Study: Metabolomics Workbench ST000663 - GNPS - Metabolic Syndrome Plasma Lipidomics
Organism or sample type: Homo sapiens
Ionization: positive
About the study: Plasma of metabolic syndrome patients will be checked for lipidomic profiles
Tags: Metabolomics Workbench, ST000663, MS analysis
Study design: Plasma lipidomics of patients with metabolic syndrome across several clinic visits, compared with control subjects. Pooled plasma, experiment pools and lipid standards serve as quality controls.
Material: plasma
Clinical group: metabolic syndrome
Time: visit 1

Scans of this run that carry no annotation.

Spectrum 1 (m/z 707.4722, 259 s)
mass_to_charge = [119.0873,184.0731,219.1754,316.1798,416.2288,578.3221,634.3904,647.2363,707.4780]
i = [0.01,0.04,0.48,0.02,0.21,0.22,0.42,0.37,1.00]

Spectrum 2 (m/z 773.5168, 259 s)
mass_to_charge = [184.0812,383.3394,713.3664,773.5243]
i = [0.04,0.05,0.04,1.00]

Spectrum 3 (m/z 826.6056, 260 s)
mass_to_charge = [149.0266,184.0717,391.2822,436.3405,436.3902,764.3759,766.3984,808.5800,809.5274]
i = [0.20,1.00,0.43,0.93,0.16,0.05,0.16,0.22,0.11]

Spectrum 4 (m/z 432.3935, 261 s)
mass_to_charge = [119.0858,135.0804,175.1499,299.2862,414.3761,415.2067,415.2701,415.3254,415.3551,432.3933]
i = [0.12,0.06,0.06,0.09,0.05,0.19,0.07,0.06,0.12,1.00]

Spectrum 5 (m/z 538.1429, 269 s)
mass_to_charge = [207.0350,223.0652,225.0409,281.0516,297.0819,299.0633,415.0410,417.0347,503.0996,521.1171]
i = [0.40,1.00,0.26,0.91,0.29,0.41,0.12,0.10,0.18,0.16]

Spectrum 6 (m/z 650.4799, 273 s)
mass_to_charge = [184.0724,235.1495,313.1438,473.3318,477.0568,577.2421,577.2650,614.3961,633.4056,650.4702]
i = [0.41,0.05,0.02,0.06,0.01,0.02,0.02,0.05,0.09,1.00]

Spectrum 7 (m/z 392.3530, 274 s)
mass_to_charge = [57.0723,71.0876,121.0285,149.0230,150.0260,167.0332,168.0366,279.1558,280.1618,392.3519]
i = [0.02,0.03,0.03,1.00,0.50,0.11,0.06,0.03,0.06,0.05]

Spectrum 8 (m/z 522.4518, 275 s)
mass_to_charge = [88.1132,165.0909,381.3601,427.3592,445.3679,487.3775,505.3865,522.4533]
i = [0.06,0.09,0.05,0.15,0.59,1.00,0.05,0.11]

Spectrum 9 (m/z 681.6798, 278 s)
mass_to_charge = [219.1799,344.3499,608.3779,619.3963,621.4015,621.4317,645.3887,664.4540,664.4758,681.6824]
i = [0.22,1.00,0.29,0.21,0.38,0.65,0.17,0.90,0.17,0.41]

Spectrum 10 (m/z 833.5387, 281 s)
mass_to_charge = [217.1593,219.1745,417.1589,486.2238,524.2724,592.2640,648.3300,704.3917,816.5168,833.5364]
i = [0.03,0.15,0.18,0.04,0.05,0.14,0.06,0.07,0.03,1.00]

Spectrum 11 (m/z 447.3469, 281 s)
mass_to_charge = [97.1044,139.0404,153.0593,181.0499,205.0861,387.3548,429.2451,429.3519,447.3517]
i = [0.08,0.20,0.07,0.45,0.08,0.10,0.11,0.06,1.00]

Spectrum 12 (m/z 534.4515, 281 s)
mass_to_charge = [88.1150,291.1513,397.0428,415.0597,427.0906,429.3387,433.1429,439.1409,517.2485,534.4560]
i = [0.80,0.16,0.98,1.00,0.38,0.25,0.51,0.51,0.14,0.64]

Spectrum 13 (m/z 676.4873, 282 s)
mass_to_charge = [184.0725,676.4822]
i = [0.44,1.00]

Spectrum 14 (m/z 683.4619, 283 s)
mass_to_charge = [455.1329,500.4455,510.1953,511.1863,511.2073,567.2422,622.3086,623.3124,623.3403,624.4329]
i = [0.10,0.17,0.18,0.25,0.16,0.22,0.34,1.00,0.37,0.28]

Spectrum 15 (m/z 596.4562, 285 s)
mass_to_charge = [151.0757,180.0865,417.3694,441.3781,483.3841,543.4157,561.4844,561.5206,579.4310,596.4507]
i = [0.36,0.05,1.00,0.10,0.05,0.10,0.09,0.07,0.11,0.69]

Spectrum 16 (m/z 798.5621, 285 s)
mass_to_charge = [149.0273,184.0714,391.2903,621.3157,623.3197,623.3470,738.2498,780.5480,796.0165,798.5646]
i = [0.01,0.23,0.02,0.02,0.02,0.01,0.04,0.46,0.01,1.00]

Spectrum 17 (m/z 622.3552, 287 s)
mass_to_charge = [223.0521,279.1148,335.1777,336.1813,453.1235,454.1273,509.1857,510.1891,565.2474,566.2507]
i = [0.19,0.15,0.14,0.15,0.18,0.28,0.39,1.00,0.14,0.72]

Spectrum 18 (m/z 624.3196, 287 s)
mass_to_charge = [280.1172,435.1577,454.1251,456.1326,510.1868,511.1902,512.1916,567.2512,568.2553,624.3189]
i = [0.04,0.04,0.06,0.06,0.06,0.12,0.23,0.06,0.17,1.00]

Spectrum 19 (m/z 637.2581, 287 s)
mass_to_charge = [271.2048,335.1754,453.1103,509.1843,565.2452,619.3530,621.3128,622.3209]
i = [0.03,0.06,0.03,0.36,0.37,0.04,1.00,0.04]

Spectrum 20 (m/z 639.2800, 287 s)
mass_to_charge = [279.1149,336.1813,453.1223,454.1265,509.1852,510.1882,565.2481,566.2509,621.3095,622.3120]
i = [0.08,0.08,0.10,0.11,0.26,0.32,0.13,0.34,0.25,1.00]

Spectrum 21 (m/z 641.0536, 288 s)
mass_to_charge = [223.0520,224.0554,454.1259,455.1277,510.1883,511.1920,566.2487,567.2516,623.3161,624.3184]
i = [0.04,0.03,0.04,0.05,0.11,0.23,0.04,0.18,1.00,0.10]

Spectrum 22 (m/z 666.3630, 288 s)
mass_to_charge = [223.0566,271.2004,279.1156,335.1757,397.0668,509.1797,565.2483,621.3060,666.3666]
i = [0.02,0.02,0.02,0.03,0.02,0.10,0.08,0.74,1.00]

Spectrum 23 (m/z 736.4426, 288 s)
mass_to_charge = [116.1430,184.0723,565.2352,621.3036,622.3139,623.3177,623.3494,676.4314,719.5017,736.4457]
i = [0.73,0.06,0.11,0.18,0.03,0.30,0.05,0.14,0.11,1.00]

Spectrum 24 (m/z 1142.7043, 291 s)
mass_to_charge = [487.3777,509.1829,565.2474,621.3098,638.3355,1107.6809,1125.6906,1142.7163]
i = [0.12,0.03,0.06,1.00,0.36,0.04,0.13,0.14]

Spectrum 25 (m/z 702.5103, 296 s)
mass_to_charge = [184.0729,223.0629,281.0515,297.0835,341.0173,355.0700,371.1014,429.0900,445.1190,702.5064]
i = [0.32,0.16,0.13,0.12,0.25,0.65,0.57,0.40,0.40,1.00]

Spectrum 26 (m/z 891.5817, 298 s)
mass_to_charge = [219.1741,413.2664,429.2370,519.2025,524.2797,575.2598,631.3286,687.3947,743.4564,891.5784]
i = [0.52,0.09,0.11,0.19,0.21,0.16,0.41,0.19,0.17,1.00]

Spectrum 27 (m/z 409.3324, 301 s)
mass_to_charge = [71.0885,149.0237,150.0268,151.0748,165.0914,167.0348,280.1617,317.2505,392.2910,409.3313]
i = [0.12,1.00,0.49,0.09,0.09,0.16,0.25,0.09,0.58,0.46]

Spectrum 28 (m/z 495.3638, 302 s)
mass_to_charge = [123.0448,125.0573,141.0497,153.0551,293.2137,345.3203,363.2890,413.2683,419.3542,495.3647]
i = [0.03,0.04,0.05,0.18,0.03,0.04,0.05,0.08,1.00,0.54]

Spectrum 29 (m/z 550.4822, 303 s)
mass_to_charge = [88.1133,175.0826,286.1057,308.1221,326.1281,326.1416,326.1579,490.2597,522.3523,550.4813]
i = [0.72,0.11,0.33,0.21,0.10,0.19,0.05,0.21,0.03,1.00]

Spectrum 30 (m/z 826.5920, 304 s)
mass_to_charge = [184.0738,391.2901,419.3163,549.4873,808.5829,809.3987,809.5150,826.5912]
i = [0.08,0.05,0.04,1.00,0.30,0.03,0.18,0.38]

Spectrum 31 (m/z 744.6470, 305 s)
mass_to_charge = [149.0229,163.1175,167.0346,184.0729,279.1603,353.2406,354.3746,391.2846,685.4263,727.5110]
i = [0.37,0.10,0.19,0.57,0.26,0.10,0.79,1.00,0.12,0.31]

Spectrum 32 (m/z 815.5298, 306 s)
mass_to_charge = [184.0735,195.0394,219.1729,580.3405,658.3820,675.5346,686.3813,754.5089,798.5048,815.5258]
i = [0.11,0.08,0.76,0.16,0.21,0.08,0.18,0.09,0.31,1.00]

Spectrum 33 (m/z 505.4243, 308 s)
mass_to_charge = [85.1053,150.0223,177.0930,185.0825,445.3691,445.3958,447.4045,463.3823,505.4227]
i = [0.03,0.02,0.03,0.03,0.19,0.10,0.09,0.38,1.00]

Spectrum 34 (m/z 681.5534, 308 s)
mass_to_charge = [433.1539,468.4820,492.4811,498.4837,561.3466,583.2465,621.3141,622.4747,639.3231,681.5480]
i = [0.03,0.04,0.02,0.21,0.03,0.02,0.02,0.29,0.10,1.00]

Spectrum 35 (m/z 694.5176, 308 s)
mass_to_charge = [448.7835,474.4652,474.4974,492.4813,579.5309,654.4028,654.4324,664.9781,665.0043,694.5135]
i = [0.02,0.07,0.01,0.06,0.14,0.05,0.01,0.06,0.02,1.00]

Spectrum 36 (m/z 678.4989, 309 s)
mass_to_charge = [124.9997,184.0727,185.0767,186.0769,187.0795,622.4835,660.5340,675.5211]
i = [0.04,1.00,0.25,0.23,0.04,0.03,0.04,0.03]

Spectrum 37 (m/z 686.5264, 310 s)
mass_to_charge = [184.0733,219.1773,279.1612,355.0857,391.2803,514.4597,596.3571,638.4462,675.5385,686.5237]
i = [0.57,0.10,0.08,0.07,0.06,0.27,0.17,0.39,0.93,1.00]

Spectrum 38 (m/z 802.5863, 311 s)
mass_to_charge = [184.0728,185.0762,698.5304,715.5149,743.4591,784.5867,802.5855]
i = [0.19,0.01,0.01,0.01,0.01,0.47,1.00]

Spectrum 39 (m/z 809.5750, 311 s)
mass_to_charge = [184.0739,419.3401,444.2141,549.4954,638.4500,749.4630,773.5184,774.5155,792.5328,809.5846]
i = [0.07,0.05,0.09,0.04,0.04,1.00,0.24,0.08,0.04,0.94]

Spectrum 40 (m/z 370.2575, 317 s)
mass_to_charge = [118.9198,162.9468,180.9570,222.0194,239.1452,240.0331,262.2500,294.2132,361.2537,370.2573]
i = [0.06,0.26,0.04,0.05,0.04,0.12,0.10,0.05,0.28,1.00]

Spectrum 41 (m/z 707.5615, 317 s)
mass_to_charge = [494.4928,500.4768,524.5035,646.4182,648.4974,705.3585,707.5690]
i = [0.03,0.01,0.20,0.01,0.30,0.02,1.00]

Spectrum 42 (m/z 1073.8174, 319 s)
mass_to_charge = [540.4785,583.2507,648.4777,664.4701,707.5638,707.5925,723.5392,724.5490,1013.5651,1073.8174]
i = [0.07,0.05,0.04,0.21,0.19,0.06,0.94,0.06,0.04,1.00]

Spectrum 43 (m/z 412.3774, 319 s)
mass_to_charge = [57.0761,88.1143,156.1373,174.1509,297.2788,412.3791]
i = [0.01,0.01,0.17,0.03,0.19,1.00]

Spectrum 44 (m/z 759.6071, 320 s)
mass_to_charge = [184.0728,185.0757,701.5594]
i = [0.37,0.02,1.00]

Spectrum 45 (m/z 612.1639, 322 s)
mass_to_charge = [207.0306,223.0639,281.0518,297.0832,299.0606,355.0720,371.1016,373.0847,595.1381,612.1647]
i = [0.07,0.28,0.66,0.51,0.25,1.00,0.08,0.12,0.24,0.55]

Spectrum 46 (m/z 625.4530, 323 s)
mass_to_charge = [153.0652,195.0755,287.1393,299.1406,429.3687,430.3896,547.4146,550.3995,565.4346,625.4573]
i = [0.28,0.83,0.08,0.02,0.07,0.03,0.06,0.02,0.37,1.00]

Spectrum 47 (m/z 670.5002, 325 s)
mass_to_charge = [119.0856,385.2969,519.3674,533.3499,653.4402]
i = [0.26,0.03,0.04,0.02,1.00]

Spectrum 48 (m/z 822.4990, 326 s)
mass_to_charge = [184.0730,431.3522,432.3613,512.3492,586.3374,639.5027,763.4862,763.5206,805.4634,822.5045]
i = [0.29,0.04,0.09,0.02,0.03,0.06,0.09,0.03,0.03,1.00]

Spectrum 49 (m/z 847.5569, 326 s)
mass_to_charge = [219.1730,519.2091,552.3430,575.2632,631.3246,687.3984,743.4628,770.5222,787.5282,847.5543]
i = [0.26,0.06,0.20,0.05,0.12,0.08,0.04,0.11,0.27,1.00]

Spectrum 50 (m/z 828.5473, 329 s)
mass_to_charge = [184.0721,476.3290,551.4986,644.4832,645.4681,766.4977,768.4467,769.4713,810.6064,828.5533]
i = [0.11,0.02,0.03,0.01,0.08,0.04,0.01,0.02,0.16,1.00]

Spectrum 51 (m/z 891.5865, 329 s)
mass_to_charge = [219.1747,564.3754,613.5192,614.5196,743.4477,799.5033,799.5372,804.5383,831.4885,891.5959]
i = [0.37,0.17,0.40,0.84,0.49,0.36,0.27,1.00,0.23,0.78]

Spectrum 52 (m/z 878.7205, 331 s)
mass_to_charge = [431.3501,432.3572,601.5176,861.5421,861.6970,878.7264]
i = [0.50,0.08,1.00,0.13,0.02,0.03]

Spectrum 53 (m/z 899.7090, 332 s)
mass_to_charge = [187.0347,429.3720,453.3326,453.3889,469.3044,899.7125]
i = [0.05,0.04,1.00,0.21,0.02,0.50]

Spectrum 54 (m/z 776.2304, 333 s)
mass_to_charge = [281.0518,297.0836,341.0170,355.0709,371.1018,429.0869,445.1187,503.1051,741.1954,776.2314]
i = [0.16,0.07,0.15,0.49,0.47,0.28,0.26,0.17,0.16,1.00]

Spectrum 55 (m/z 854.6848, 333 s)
mass_to_charge = [113.1332,149.0230,167.0347,261.1504,279.1594,391.2850,408.3136,429.3719,810.4996]
i = [0.02,0.18,0.06,0.03,0.10,1.00,0.03,0.35,0.06]

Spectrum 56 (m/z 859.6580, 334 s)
mass_to_charge = [184.0726,413.2659,469.3653,799.5057,801.6317,859.6524]
i = [0.05,1.00,0.17,0.03,0.03,0.80]

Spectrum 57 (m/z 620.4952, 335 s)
mass_to_charge = [104.1033,104.1156,343.1898,525.2200,560.3234,620.5013]
i = [0.02,0.02,0.13,0.25,0.04,1.00]

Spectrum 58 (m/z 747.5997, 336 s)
mass_to_charge = [184.0729,465.3317,491.3441,625.3151,689.5638,729.5770,729.6044,730.4799,730.5318,747.5954]
i = [0.26,0.03,0.02,0.01,0.09,0.07,0.03,0.01,0.11,1.00]

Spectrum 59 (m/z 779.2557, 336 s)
mass_to_charge = [184.0736,355.0705,356.0719,357.0657,358.0691,371.1026,372.1005,373.1025,374.0995,744.1819]
i = [0.70,0.71,1.00,0.83,0.63,0.63,0.87,0.92,0.62,0.69]

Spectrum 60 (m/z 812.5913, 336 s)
mass_to_charge = [184.0740,576.5058,627.5084,629.3866,752.5038,754.5352,794.6111,812.5818]
i = [0.12,0.02,0.03,0.02,0.02,1.00,0.02,0.40]

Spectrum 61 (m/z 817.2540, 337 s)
mass_to_charge = [59.0624,184.0732,219.1745,730.5047,730.5384,795.0346,817.2533]
i = [0.12,0.02,0.09,0.03,0.14,0.04,1.00]

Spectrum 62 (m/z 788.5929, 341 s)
mass_to_charge = [184.0739,730.5348]
i = [0.19,1.00]

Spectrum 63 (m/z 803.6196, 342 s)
mass_to_charge = [203.1432,219.1749,220.1782,221.1810,620.4713,730.4705,744.4662,786.5333]
i = [0.02,1.00,0.78,0.20,0.02,0.04,0.02,0.30]

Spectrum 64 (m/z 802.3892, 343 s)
mass_to_charge = [203.1430,219.1749,220.1778,784.5227,785.5271]
i = [0.04,1.00,0.28,0.04,0.13]

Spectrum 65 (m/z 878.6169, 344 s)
mass_to_charge = [264.2667,518.5016,536.5012,597.4852,601.5157,624.3035,818.4991,860.6101,861.5486,878.6205]
i = [0.11,0.12,0.41,0.18,1.00,0.11,0.34,0.57,0.22,0.48]

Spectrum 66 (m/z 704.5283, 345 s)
mass_to_charge = [124.9993,184.0739,185.0763,686.5659]
i = [0.03,1.00,0.17,0.02]

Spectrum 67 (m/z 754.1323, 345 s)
mass_to_charge = [86.0942,124.9996,184.0729,548.4912,725.5233,725.5570,726.5522,726.5842,727.5718,735.5843]
i = [0.05,0.04,1.00,0.04,0.03,0.17,0.06,0.06,0.04,0.12]

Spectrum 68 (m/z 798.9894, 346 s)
mass_to_charge = [149.0255,184.0731,391.2868,483.3788,595.4684,745.5897,780.5566,781.5483,781.5778,782.5482]
i = [0.17,0.86,1.00,0.15,0.29,0.23,0.46,0.15,0.19,0.35]

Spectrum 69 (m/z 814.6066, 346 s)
mass_to_charge = [184.0739,756.5521,780.5609,814.5977]
i = [0.13,1.00,0.02,0.23]

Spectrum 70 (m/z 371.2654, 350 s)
mass_to_charge = [86.0979,118.9205,125.0001,136.9329,162.9491,180.9554,264.2733,362.1532,362.2607,371.2664]
i = [0.04,0.05,0.03,0.06,0.30,0.11,0.33,0.03,0.45,1.00]

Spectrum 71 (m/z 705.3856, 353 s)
mass_to_charge = [86.0974,124.9999,184.0735,185.0762,186.0777]
i = [0.02,0.05,1.00,0.22,0.05]

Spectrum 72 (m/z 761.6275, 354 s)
mass_to_charge = [184.0731,703.5723]
i = [0.33,1.00]

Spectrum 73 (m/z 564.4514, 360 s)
mass_to_charge = [120.9939,283.1238,283.1464,379.2259,544.2246,547.4329,549.4274,564.4486]
i = [0.01,0.01,0.04,0.03,0.04,0.04,0.40,1.00]

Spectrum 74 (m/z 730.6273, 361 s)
mass_to_charge = [124.9999,184.0734,185.0762,712.5800,728.2488]
i = [0.03,1.00,0.23,0.06,0.03]

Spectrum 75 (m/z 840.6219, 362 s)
mass_to_charge = [184.0732,655.5565,782.5668]
i = [0.14,0.02,1.00]

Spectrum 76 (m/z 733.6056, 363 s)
mass_to_charge = [86.0981,125.0005,184.0739,185.0768,731.2021]
i = [0.02,0.05,1.00,0.37,0.08]

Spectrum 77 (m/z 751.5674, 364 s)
mass_to_charge = [450.3024,476.3123,478.3298,528.5139,549.4854,568.5067,623.4052,692.5014,750.0446,751.5646]
i = [0.01,0.04,0.03,0.01,0.02,0.15,0.02,0.18,0.01,1.00]

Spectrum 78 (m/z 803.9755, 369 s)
mass_to_charge = [184.0736,185.0767,413.2667,782.5684,783.5715,784.5750]
i = [0.54,0.04,0.03,1.00,0.99,0.05]

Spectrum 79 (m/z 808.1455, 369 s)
mass_to_charge = [86.0980,125.0005,184.0740,185.0769,804.9783]
i = [0.02,0.04,1.00,0.17,0.04]

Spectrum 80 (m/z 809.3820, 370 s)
mass_to_charge = [125.0003,184.0738,185.0770,186.0783,526.3292,794.5641,806.5683]
i = [0.04,1.00,0.17,0.06,0.02,0.06,0.07]

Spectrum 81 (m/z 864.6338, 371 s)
mass_to_charge = [184.0744,526.3322,540.5099,540.5286,626.5686,628.5359,630.4961,806.5690,847.5103,864.6368]
i = [0.19,0.35,0.05,0.05,0.05,0.39,0.05,1.00,0.10,0.39]

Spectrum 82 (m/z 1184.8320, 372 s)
mass_to_charge = [184.0696,758.5622,770.5703,782.5686,783.5681,784.5776,804.5472,805.5601,806.5697,1184.8396]
i = [0.16,0.32,0.10,1.00,0.27,0.11,0.53,0.22,0.15,0.54]

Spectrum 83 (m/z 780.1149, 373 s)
mass_to_charge = [184.0730,185.0749,758.5676,759.5724,760.5740]
i = [0.63,0.06,0.79,1.00,0.38]

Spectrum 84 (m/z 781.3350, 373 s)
mass_to_charge = [184.0730,185.0757,186.0791,187.0812,758.5705,759.5745,760.5758,761.5738,762.5777,762.6058]
i = [0.73,0.12,0.08,0.02,0.34,0.84,1.00,0.78,0.17,0.05]

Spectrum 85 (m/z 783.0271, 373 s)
mass_to_charge = [86.0979,125.0000,184.0734,496.3383,780.0535]
i = [0.04,0.08,1.00,0.03,0.07]

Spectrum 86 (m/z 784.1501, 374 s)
mass_to_charge = [86.0976,125.0000,184.0733,185.0763,781.0481]
i = [0.02,0.05,1.00,0.20,0.04]

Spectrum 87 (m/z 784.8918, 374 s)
mass_to_charge = [86.0971,124.9999,184.0734,185.0763,186.0779,782.0558]
i = [0.02,0.05,1.00,0.50,0.23,0.10]

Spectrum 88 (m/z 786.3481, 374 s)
mass_to_charge = [124.9989,184.0727,185.0759,186.0781,187.0817,479.3600,758.5523,782.5692,783.5644,784.5819]
i = [0.05,1.00,0.38,0.30,0.08,0.06,0.12,0.06,0.07,0.23]

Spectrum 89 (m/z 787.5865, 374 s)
mass_to_charge = [125.0046,184.0724,185.0761,186.0780,187.0840,758.5505,758.5906,782.5613,782.6053,787.5880]
i = [0.01,0.15,0.06,0.06,0.01,0.11,0.09,0.15,0.02,1.00]

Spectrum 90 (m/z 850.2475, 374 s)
mass_to_charge = [281.0530,297.0858,341.0176,355.0694,371.0993,429.0910,445.1151,503.1067,815.2183,850.2526]
i = [0.23,0.08,0.18,0.61,0.41,0.30,0.17,0.17,0.12,1.00]

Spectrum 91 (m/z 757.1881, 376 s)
mass_to_charge = [86.1034,184.0719,185.0754]
i = [0.02,1.00,0.07]

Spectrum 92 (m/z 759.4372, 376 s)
mass_to_charge = [86.0974,125.0001,184.0728,185.0755,757.1295]
i = [0.03,0.06,1.00,0.20,0.05]

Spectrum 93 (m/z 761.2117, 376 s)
mass_to_charge = [86.0974,124.9995,184.0728,185.0756,186.0772,758.1306]
i = [0.02,0.04,1.00,0.31,0.12,0.03]

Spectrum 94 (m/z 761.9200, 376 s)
mass_to_charge = [124.9994,184.0728,185.0758,186.0770,187.0801,759.1297]
i = [0.04,1.00,0.47,0.34,0.04,0.06]

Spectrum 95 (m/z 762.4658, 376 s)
mass_to_charge = [86.0966,124.9996,184.0718,185.0754,186.0763,187.0801,758.5684,759.1027,759.1303,760.5869]
i = [0.04,0.07,1.00,0.44,0.48,0.09,0.04,0.06,0.02,0.02]

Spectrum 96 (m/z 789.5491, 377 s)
mass_to_charge = [184.0754,478.3246,502.3379,603.5324,604.5289,661.4213,758.5551,759.5623,760.5616,789.5391]
i = [0.03,0.23,0.05,0.03,0.08,0.08,0.16,0.05,0.05,1.00]

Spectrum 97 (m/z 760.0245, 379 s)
mass_to_charge = [86.0978,125.0000,184.0732,185.0759,497.3426,757.1331]
i = [0.04,0.09,1.00,0.34,0.02,0.08]

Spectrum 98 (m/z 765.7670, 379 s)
mass_to_charge = [579.5331,580.5372,623.5013,624.5052]
i = [0.10,0.90,0.08,1.00]

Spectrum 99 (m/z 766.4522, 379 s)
mass_to_charge = [184.0728,579.5327,580.5361,581.5424,623.5064,624.5055,625.5078,756.5646,758.5703,759.5665]
i = [0.52,0.15,0.41,0.64,0.13,0.36,1.00,0.04,0.55,0.06]

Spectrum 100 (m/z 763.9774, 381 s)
mass_to_charge = [184.0740,185.0760,186.0771,187.0850,496.3386,579.5355,583.5430,623.4891,758.5569,758.5805]
i = [1.00,0.39,0.40,0.17,0.11,0.68,0.16,0.21,0.46,0.23]
